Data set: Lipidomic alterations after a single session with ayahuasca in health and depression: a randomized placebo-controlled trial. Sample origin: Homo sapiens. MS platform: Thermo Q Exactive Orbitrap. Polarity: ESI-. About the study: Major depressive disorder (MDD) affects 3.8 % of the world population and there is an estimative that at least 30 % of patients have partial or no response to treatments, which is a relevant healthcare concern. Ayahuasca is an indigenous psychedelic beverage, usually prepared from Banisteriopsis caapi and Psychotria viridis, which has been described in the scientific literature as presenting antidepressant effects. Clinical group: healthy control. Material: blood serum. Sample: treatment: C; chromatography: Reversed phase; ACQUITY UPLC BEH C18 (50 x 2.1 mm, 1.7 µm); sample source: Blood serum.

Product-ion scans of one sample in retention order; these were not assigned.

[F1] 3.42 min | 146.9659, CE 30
61.988; 100

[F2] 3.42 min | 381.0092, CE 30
59.014; 19
61.988; 26
174.992; 10
217.003; 100
218.006; 7
338.991; 5

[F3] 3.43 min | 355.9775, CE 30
59.014; 9
61.988; 100
272.925; 5

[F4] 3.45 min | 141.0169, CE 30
59.014; 100

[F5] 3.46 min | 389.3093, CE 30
59.014; 100
61.988; 8
288.882; 14
330.893; 22

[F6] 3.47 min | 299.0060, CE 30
59.014; 44
174.992; 22
217.003; 100
218.006; 7

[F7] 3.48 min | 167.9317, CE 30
61.988; 74
76.970; 5
82.954; 100
84.951; 10
125.097; 6
149.009; 4

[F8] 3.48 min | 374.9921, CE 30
59.014; 26
61.988; 14
174.992; 18
217.003; 100
218.006; 7
314.874; 5

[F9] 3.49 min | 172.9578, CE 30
154.947; 100
155.947; 12
172.958; 14

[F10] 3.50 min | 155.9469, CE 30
59.014; 100
155.947; 4

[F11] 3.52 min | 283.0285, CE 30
59.014; 50
157.035; 5
201.025; 100
202.027; 20
202.987; 7
203.022; 5

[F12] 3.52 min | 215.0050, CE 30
59.014; 100
154.947; 9
174.992; 48

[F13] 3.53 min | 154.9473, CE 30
59.014; 100
154.947; 53

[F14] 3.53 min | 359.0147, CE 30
59.014; 36
61.988; 8
174.992; 15
201.025; 24
202.027; 4
202.987; 5
217.003; 100
218.006; 7

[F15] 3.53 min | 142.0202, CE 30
59.014; 100

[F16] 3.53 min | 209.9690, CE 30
61.988; 11
96.960; 12
124.991; 100
154.947; 5
172.958; 11

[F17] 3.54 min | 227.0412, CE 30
59.014; 100

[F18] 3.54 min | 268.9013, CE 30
59.014; 33
87.009; 5
154.947; 7
172.958; 10
187.010; 13
189.007; 5
210.905; 54
211.905; 6
252.915; 100
253.916; 17

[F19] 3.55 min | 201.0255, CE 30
59.014; 100
157.035; 8
201.025; 20

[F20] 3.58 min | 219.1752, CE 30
59.014; 100
60.017; 11
61.988; 4
174.992; 36
175.996; 12
178.985; 6
217.003; 20
219.175; 70

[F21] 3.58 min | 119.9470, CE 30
59.014; 15
61.988; 100
93.035; 7

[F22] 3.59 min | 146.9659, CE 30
61.988; 100

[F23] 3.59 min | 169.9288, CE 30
61.988; 100
82.954; 76
84.951; 71
125.097; 10

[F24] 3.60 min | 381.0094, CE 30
59.014; 19
61.988; 35
174.992; 12
217.003; 100
218.006; 8

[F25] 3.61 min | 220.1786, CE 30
59.014; 100
60.017; 8
61.018; 9
61.988; 14
174.992; 6
175.996; 5
176.997; 7
178.985; 31
218.006; 6
220.179; 38

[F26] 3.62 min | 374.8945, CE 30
59.014; 28
61.988; 16
174.992; 18
217.003; 100
218.006; 7
274.881; 5
314.874; 7

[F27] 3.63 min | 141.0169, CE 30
59.014; 100

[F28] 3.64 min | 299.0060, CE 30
59.014; 46
174.992; 24
217.003; 100
218.006; 8

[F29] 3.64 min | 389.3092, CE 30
59.014; 100
61.988; 10
288.882; 11
330.893; 16

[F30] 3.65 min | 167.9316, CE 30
61.988; 74
76.970; 4
82.954; 100
84.951; 10
125.097; 5
149.009; 4

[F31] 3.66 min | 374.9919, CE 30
59.014; 28
61.988; 19
174.992; 19
217.003; 100
218.006; 7
274.880; 7
314.874; 7

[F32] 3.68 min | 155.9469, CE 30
59.014; 100
155.947; 4

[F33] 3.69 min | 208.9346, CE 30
61.988; 13
96.960; 9
124.991; 100
154.947; 5
172.957; 6

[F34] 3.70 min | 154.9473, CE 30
59.014; 100
154.947; 50

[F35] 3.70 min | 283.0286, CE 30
59.014; 52
157.036; 5
201.025; 100
202.027; 21
202.987; 6
217.003; 4
281.247; 6

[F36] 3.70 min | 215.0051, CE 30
59.014; 100
154.947; 10
174.992; 48

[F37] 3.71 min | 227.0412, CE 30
59.014; 100

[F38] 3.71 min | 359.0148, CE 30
59.014; 40
61.988; 13
174.992; 17
201.025; 26
202.027; 4
202.987; 7
217.003; 100
218.007; 7
232.924; 7

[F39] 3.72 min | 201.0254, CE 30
59.014; 100
157.035; 9
159.015; 4
201.025; 20

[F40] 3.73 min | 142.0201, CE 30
59.014; 100

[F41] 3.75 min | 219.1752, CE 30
59.014; 100
60.017; 11
174.992; 38
175.996; 11
178.985; 6
217.003; 22
219.175; 87

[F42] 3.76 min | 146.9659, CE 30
61.988; 100

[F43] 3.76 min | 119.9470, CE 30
59.014; 17
61.988; 100
93.035; 7

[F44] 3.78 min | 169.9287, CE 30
61.988; 100
82.954; 77
84.951; 71
125.097; 9

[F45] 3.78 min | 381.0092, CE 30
59.014; 20
61.988; 40
174.992; 12
217.003; 100
218.006; 6

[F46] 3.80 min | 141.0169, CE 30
59.014; 100

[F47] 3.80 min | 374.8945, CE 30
59.014; 28
61.988; 21
174.992; 21
217.003; 100
218.006; 6
274.881; 7
292.891; 6
314.873; 9

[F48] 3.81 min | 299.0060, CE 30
59.014; 48
174.992; 23
217.003; 100
218.006; 8

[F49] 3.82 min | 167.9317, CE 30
61.988; 76
82.954; 100
84.951; 9
125.097; 5

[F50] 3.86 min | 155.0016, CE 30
59.014; 100

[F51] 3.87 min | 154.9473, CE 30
59.014; 100
154.947; 60

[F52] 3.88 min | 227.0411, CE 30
59.014; 100
167.020; 4

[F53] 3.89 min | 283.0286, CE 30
59.014; 56
157.035; 5
201.025; 100
202.027; 20
202.987; 9
203.022; 4
281.248; 7

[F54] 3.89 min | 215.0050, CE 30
59.014; 100
154.947; 18
174.992; 51

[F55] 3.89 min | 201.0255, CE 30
59.014; 100
157.035; 7
201.025; 19

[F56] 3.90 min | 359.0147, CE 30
59.014; 47
61.988; 18
174.992; 17
201.025; 27
202.027; 6
202.987; 9
217.003; 100
218.007; 6
232.924; 9
304.963; 6

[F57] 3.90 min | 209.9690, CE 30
61.988; 11
96.960; 13
124.991; 100
154.947; 7
172.958; 8

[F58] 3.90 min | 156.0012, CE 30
59.014; 100

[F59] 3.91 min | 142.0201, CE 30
59.014; 100

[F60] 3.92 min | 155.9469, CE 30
59.014; 100
155.947; 5
